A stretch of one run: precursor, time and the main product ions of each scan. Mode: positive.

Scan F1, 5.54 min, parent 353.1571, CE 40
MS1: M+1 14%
[353.157,100] [301.794,9] [154.123,8] [171.150,7] [302.814,5] [164.149,5] [143.101,5] [275.875,4] [99.092,4]

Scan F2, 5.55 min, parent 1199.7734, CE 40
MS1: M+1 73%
[1199.776,100] [219.175,51] [301.792,13] [203.144,10] [921.586,8] [219.198,2]

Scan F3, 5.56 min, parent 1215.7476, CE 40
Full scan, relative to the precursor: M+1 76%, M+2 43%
[1215.750,100] [135.078,4] [301.795,3] [817.793,2] [1200.767,2] [135.088,2]

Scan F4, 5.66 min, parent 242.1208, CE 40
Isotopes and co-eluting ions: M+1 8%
[242.121,100] [106.066,77] [196.079,9] [168.048,7]

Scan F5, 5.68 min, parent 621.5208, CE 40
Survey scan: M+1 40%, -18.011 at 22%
[59.061,100] [301.782,9] [254.126,6] [63.014,5] [586.648,5] [527.559,5]

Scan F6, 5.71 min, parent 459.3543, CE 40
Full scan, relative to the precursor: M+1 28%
[59.061,100] [301.806,9] [396.867,6] [267.209,6] [109.916,5] [286.320,5] [312.040,5] [93.990,5]

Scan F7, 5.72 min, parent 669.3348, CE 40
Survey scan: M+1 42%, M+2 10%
[301.797,100] [57.071,22] [441.898,20] [536.807,19]

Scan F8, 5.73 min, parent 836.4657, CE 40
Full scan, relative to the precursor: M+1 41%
[59.061,100] [184.074,30] [301.815,7] [86.098,7] [301.775,7] [689.247,4]

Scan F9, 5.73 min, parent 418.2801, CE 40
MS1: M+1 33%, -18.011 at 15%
[88.113,100] [301.813,45] [301.771,39] [131.059,19] [159.937,17] [97.879,17]

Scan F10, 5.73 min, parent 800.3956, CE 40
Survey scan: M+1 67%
[800.395,100] [301.786,39] [440.848,27] [205.925,25] [227.898,24] [337.138,23] [55.899,23] [89.076,21]

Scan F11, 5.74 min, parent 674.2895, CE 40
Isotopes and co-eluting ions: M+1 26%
[301.797,100] [674.295,46] [88.113,44] [630.425,30] [379.827,30] [380.214,30] [204.008,29] [132.048,28] [314.346,28] [383.422,27]

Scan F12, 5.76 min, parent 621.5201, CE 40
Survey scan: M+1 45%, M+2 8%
[59.061,100] [301.789,9] [215.867,5]

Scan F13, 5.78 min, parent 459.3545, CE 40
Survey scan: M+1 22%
[59.061,100] [301.791,8] [387.453,7] [88.113,7]

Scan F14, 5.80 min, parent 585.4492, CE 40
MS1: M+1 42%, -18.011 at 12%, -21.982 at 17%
[585.456,100] [301.790,87] [511.375,87] [128.157,35]

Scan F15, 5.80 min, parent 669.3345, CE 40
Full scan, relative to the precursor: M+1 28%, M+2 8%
[301.785,100] [57.071,36] [95.087,25] [340.008,20] [138.018,20] [81.071,20] [569.725,20] [135.156,18] [55.084,17]

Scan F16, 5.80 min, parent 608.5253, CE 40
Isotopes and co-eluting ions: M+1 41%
[301.786,100] [83.978,56] [80.072,54] [59.243,51]

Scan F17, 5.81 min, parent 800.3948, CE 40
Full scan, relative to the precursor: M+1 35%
[301.793,100] [800.400,87] [274.914,19] [103.848,18] [67.094,16]

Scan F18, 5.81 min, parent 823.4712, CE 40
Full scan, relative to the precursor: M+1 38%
[146.208,100] [69.497,92]

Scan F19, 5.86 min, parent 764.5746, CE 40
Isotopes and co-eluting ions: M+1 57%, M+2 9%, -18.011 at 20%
[102.128,100] [60.082,7]

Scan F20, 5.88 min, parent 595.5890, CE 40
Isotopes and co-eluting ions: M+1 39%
[59.061,100] [301.798,10]

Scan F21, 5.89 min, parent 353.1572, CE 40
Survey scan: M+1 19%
[353.157,100] [301.770,7] [80.949,7] [301.810,6] [171.148,6] [263.839,5] [154.123,5] [230.074,4] [93.070,4]

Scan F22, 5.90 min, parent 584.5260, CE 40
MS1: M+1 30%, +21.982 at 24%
[89.061,100] [133.086,77] [301.799,64] [57.071,47] [275.057,47] [311.295,45] [71.087,42] [371.225,42] [81.071,41] [83.112,39]

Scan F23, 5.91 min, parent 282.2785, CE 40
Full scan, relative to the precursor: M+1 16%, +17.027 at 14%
[282.278,100] [57.071,10] [80.949,6] [139.110,6] [161.198,4]

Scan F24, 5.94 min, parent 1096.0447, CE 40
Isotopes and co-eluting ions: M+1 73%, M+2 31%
[559.518,100]

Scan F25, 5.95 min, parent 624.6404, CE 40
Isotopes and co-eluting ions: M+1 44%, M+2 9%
[88.113,100] [282.280,5]

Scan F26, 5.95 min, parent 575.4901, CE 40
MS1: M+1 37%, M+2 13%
[575.498,100] [67.055,25] [95.087,22] [69.071,20] [81.071,19] [301.800,18] [55.055,17] [79.055,15] [57.071,12] [51.000,11]

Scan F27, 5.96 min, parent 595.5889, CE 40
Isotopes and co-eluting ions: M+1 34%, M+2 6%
[59.061,100]

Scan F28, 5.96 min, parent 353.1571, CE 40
[353.157,100] [301.781,14] [154.123,6] [130.920,4] [160.191,4]

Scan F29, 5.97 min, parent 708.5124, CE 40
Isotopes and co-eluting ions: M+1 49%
[327.078,100] [439.204,83] [495.267,80] [663.454,68] [607.393,64] [383.141,54] [57.071,49] [551.331,30] [251.048,12] [147.117,7]

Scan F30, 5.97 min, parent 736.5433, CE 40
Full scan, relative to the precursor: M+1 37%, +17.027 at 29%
[74.097,100] [57.071,5]

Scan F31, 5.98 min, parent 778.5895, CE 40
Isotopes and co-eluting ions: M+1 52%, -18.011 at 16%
[116.144,100] [74.097,15]

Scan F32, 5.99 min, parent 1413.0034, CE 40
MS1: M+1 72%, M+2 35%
[301.809,100] [750.560,40] [896.385,35] [663.448,34] [362.773,33] [801.450,32] [404.049,28]

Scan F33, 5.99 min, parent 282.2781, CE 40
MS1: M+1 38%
[282.279,100] [57.071,5] [80.948,3] [248.150,3] [69.028,2]

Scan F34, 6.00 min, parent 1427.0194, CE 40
[102.128,100] [764.580,4]

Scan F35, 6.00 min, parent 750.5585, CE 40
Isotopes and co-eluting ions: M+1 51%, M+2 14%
[88.113,100]

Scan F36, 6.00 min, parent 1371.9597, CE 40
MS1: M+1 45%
[663.455,100] [664.458,95] [495.267,83] [327.078,71] [439.204,50] [496.270,46] [607.392,30] [383.141,28] [440.207,23] [608.396,22]

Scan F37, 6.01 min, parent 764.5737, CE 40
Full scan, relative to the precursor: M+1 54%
[102.128,100] [60.082,10]

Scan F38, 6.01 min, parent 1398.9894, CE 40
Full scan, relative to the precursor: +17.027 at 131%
[663.454,100] [736.545,71] [495.266,60] [327.078,40] [439.203,39] [607.393,20] [383.142,18] [301.800,18] [551.330,17] [706.480,5]

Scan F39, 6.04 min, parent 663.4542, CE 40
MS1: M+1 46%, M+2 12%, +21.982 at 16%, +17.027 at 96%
[327.079,100] [551.330,98] [439.204,96] [383.141,87] [495.267,80] [607.393,80] [57.071,58] [663.456,20] [251.047,16] [147.117,7]

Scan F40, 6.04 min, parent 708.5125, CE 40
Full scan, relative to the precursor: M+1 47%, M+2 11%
[327.079,100] [439.204,92] [495.267,87] [607.393,70] [663.456,69] [383.142,54] [57.071,51] [551.330,31] [251.047,15] [147.117,5]

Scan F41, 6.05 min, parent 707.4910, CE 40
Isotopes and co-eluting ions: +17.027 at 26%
[327.078,100] [439.204,69] [495.267,60] [301.788,49] [57.071,46] [383.142,46] [607.394,39] [663.456,36] [608.393,22] [551.335,19]

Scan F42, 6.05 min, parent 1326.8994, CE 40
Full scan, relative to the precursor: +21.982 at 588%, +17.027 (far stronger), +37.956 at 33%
[327.079,100] [439.204,81] [495.267,79] [607.392,72] [664.458,65] [663.455,60] [608.396,58] [383.141,55] [496.271,43] [440.208,39]

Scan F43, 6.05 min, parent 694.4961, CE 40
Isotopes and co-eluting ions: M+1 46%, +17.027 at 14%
[439.204,100] [327.079,94] [495.267,87] [607.393,65] [663.456,61] [383.141,54] [57.071,47] [551.330,28] [251.047,13] [147.117,6]

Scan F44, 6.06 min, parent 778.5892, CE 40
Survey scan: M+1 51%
[116.144,100] [74.097,14]

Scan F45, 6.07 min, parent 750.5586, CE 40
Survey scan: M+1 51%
[88.113,100] [89.116,12]

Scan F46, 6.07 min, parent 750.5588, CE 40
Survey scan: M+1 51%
[88.113,100]

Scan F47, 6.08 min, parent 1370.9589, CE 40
[663.455,100] [664.458,95] [495.267,80] [327.078,73] [439.204,52] [496.270,44] [607.392,33] [383.142,29] [608.394,27] [440.208,26]

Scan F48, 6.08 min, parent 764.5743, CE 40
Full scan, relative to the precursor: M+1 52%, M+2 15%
[102.128,100] [60.082,10]

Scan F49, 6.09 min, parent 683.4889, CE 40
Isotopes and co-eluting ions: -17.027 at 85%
[301.795,100] [610.401,64] [57.071,59] [441.211,55] [666.466,41] [329.087,39] [328.082,36] [497.273,33] [498.275,32] [553.337,28]

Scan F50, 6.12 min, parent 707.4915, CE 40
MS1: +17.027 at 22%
[301.799,100] [621.499,53] [495.273,53] [382.099,52] [121.065,47] [149.174,44] [359.055,43] [102.128,43] [220.085,42]

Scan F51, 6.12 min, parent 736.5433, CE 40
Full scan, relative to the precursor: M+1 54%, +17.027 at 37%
[74.097,100] [57.071,4]

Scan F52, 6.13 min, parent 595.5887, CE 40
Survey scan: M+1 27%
[59.061,100] [301.784,17] [301.818,5] [513.684,4] [191.847,4]

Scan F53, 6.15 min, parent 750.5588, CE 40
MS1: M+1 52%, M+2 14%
[88.113,100]

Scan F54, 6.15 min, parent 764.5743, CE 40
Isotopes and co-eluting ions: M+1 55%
[102.128,100] [60.082,9]

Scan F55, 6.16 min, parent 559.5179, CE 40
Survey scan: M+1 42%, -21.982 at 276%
[559.518,100] [301.773,11] [59.061,11] [438.030,5]

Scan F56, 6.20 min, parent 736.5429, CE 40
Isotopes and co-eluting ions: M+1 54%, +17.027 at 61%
[74.097,100]

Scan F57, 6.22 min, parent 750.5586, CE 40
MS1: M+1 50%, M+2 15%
[88.113,100]

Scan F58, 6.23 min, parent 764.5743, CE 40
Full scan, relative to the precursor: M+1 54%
[102.128,100] [60.082,10]

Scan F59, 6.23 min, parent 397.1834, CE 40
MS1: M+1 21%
[397.183,100] [301.793,10] [145.384,7] [98.467,7] [53.665,6] [133.776,5] [83.186,5]

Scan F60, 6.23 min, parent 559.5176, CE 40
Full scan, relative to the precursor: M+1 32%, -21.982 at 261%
[559.518,100] [301.790,16] [229.161,7] [69.102,6]

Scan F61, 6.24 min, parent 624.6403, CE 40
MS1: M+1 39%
[88.113,100] [282.280,6]

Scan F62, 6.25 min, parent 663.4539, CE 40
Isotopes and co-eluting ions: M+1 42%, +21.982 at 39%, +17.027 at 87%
[327.078,100] [439.204,75] [551.330,73] [383.141,69] [607.392,59] [495.267,59] [57.071,51] [663.457,15] [251.047,14] [91.055,8]

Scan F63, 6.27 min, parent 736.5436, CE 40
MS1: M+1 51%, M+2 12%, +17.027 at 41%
[74.097,100] [301.792,5]

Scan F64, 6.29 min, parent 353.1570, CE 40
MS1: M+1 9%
[353.158,100] [301.811,10] [301.770,6] [80.949,4] [99.137,4] [243.961,4] [62.924,3]

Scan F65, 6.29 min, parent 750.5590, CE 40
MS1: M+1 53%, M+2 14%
[88.113,100]

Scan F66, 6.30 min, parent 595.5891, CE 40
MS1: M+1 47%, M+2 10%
[59.061,100] [301.777,13] [496.855,6] [159.952,6]

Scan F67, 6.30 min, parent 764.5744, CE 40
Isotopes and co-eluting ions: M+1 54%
[102.128,100] [60.082,8]

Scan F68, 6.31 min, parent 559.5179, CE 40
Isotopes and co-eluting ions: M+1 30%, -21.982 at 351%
[559.517,100] [301.805,32] [486.319,8] [221.409,8] [120.789,7] [77.637,7] [111.230,6] [99.254,6]

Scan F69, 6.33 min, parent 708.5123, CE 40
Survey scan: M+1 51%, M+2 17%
[439.205,100] [327.079,98] [495.267,93] [663.455,76] [607.392,70] [383.141,61] [57.071,47] [551.330,31] [251.048,19] [301.794,8]

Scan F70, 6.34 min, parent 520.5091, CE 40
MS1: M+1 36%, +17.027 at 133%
[264.269,100] [520.509,86] [502.501,57] [280.263,34] [69.071,28] [79.055,27] [67.055,26] [55.055,26] [93.071,25] [301.797,24]

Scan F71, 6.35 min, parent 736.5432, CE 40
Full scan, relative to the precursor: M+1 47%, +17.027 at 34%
[74.097,100] [301.796,8] [88.113,8] [57.071,5]

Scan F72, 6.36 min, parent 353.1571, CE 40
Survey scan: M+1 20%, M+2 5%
[353.158,100] [154.123,5] [301.798,5] [80.949,5] [171.149,4] [166.187,3] [332.749,3] [76.097,3]

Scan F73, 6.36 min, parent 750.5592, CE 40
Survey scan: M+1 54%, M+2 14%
[88.113,100]

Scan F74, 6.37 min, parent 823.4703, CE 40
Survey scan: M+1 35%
[69.071,100] [431.423,85] [97.102,81] [83.087,81] [95.086,79] [71.087,69] [67.055,61] [301.795,51] [85.102,44] [81.071,43]

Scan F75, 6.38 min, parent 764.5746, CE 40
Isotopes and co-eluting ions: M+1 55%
[102.128,100] [60.082,8]

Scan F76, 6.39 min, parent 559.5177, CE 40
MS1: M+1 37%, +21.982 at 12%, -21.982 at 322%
[559.519,100] [301.785,22] [502.025,9] [491.983,8] [59.998,8] [526.074,8] [273.234,7]

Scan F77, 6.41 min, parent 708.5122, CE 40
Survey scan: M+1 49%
[495.267,100] [327.079,99] [439.205,82] [607.393,61] [663.454,58] [57.071,56] [383.142,50] [551.327,28] [251.048,14] [301.801,13]

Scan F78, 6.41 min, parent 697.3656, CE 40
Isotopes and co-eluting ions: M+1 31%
[301.790,100] [238.221,48] [387.940,48] [532.228,47] [644.042,47] [181.931,45] [57.071,42]

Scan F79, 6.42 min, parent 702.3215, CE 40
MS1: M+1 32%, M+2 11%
[702.323,100] [301.812,51] [89.061,30] [550.235,18] [133.087,18] [423.434,18] [77.060,17]

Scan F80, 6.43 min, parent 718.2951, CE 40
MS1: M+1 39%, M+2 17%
[301.793,100] [184.074,62] [415.390,40] [100.117,36]

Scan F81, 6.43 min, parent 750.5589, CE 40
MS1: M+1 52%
[88.113,100]

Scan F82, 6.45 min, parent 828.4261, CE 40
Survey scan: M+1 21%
[828.423,100] [215.816,36] [80.948,35] [403.006,32] [101.905,28]

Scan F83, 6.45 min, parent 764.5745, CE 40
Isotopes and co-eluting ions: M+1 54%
[102.128,100] [60.082,9]

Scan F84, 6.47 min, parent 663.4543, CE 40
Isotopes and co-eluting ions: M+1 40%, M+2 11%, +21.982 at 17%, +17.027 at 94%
[327.079,100] [439.204,77] [383.141,77] [551.330,63] [495.267,58] [57.071,55] [607.393,54] [663.453,15] [251.047,14] [147.117,6]

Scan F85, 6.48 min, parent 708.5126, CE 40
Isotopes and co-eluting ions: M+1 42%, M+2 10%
[327.078,100] [495.267,84] [439.205,77] [607.392,66] [663.455,57] [383.142,49] [57.071,47] [551.329,26] [251.048,12] [301.783,8]

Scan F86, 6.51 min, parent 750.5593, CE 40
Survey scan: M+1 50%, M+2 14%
[88.113,100]

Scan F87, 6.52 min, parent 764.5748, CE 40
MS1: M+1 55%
[102.129,100] [60.082,9]

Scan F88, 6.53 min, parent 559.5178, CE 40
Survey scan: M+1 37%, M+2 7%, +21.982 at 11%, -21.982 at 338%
[559.517,100] [301.785,11] [114.041,10] [308.193,10] [138.114,9] [190.048,9] [67.928,9] [113.016,8] [73.900,8]

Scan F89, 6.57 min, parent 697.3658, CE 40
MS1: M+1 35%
[301.791,100] [146.983,67] [190.214,59] [426.243,57] [366.778,52] [182.904,51]

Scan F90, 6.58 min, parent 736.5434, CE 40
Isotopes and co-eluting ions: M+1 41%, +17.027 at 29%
[74.097,100] [57.071,5]

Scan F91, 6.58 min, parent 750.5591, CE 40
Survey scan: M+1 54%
[88.113,100]

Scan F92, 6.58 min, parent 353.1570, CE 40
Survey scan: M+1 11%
[353.158,100] [301.788,9] [80.949,5] [72.958,3] [304.199,3] [171.151,3] [95.086,3] [92.129,3]

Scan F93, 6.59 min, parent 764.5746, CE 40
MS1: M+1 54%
[102.128,100] [60.082,9]

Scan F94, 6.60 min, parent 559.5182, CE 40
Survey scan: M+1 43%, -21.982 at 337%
[559.519,100] [301.802,14] [120.926,9] [195.032,9]

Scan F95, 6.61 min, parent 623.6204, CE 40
[59.061,100] [301.807,6]

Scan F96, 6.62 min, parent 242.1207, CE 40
[242.121,100] [106.066,57] [182.064,6] [72.080,5]

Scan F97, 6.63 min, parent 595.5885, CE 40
[59.061,100] [93.081,9] [111.002,8] [226.950,8]

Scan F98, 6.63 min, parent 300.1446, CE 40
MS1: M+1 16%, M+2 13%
[300.145,100] [106.066,41] [93.058,9] [227.815,3] [274.925,3]

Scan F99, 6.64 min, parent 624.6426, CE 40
[59.061,100] [88.113,49] [282.280,12] [310.311,9] [60.065,5] [281.295,5] [565.569,5]

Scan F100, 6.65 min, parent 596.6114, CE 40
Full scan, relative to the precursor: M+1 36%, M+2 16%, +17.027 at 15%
[282.280,100] [310.313,57] [59.062,52] [565.567,45] [102.129,24] [309.329,22] [281.295,21] [299.307,18] [327.340,17] [301.782,16]

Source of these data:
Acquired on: Thermo Q Exactive HF hybrid Orbitrap
Run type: blank
Dataset: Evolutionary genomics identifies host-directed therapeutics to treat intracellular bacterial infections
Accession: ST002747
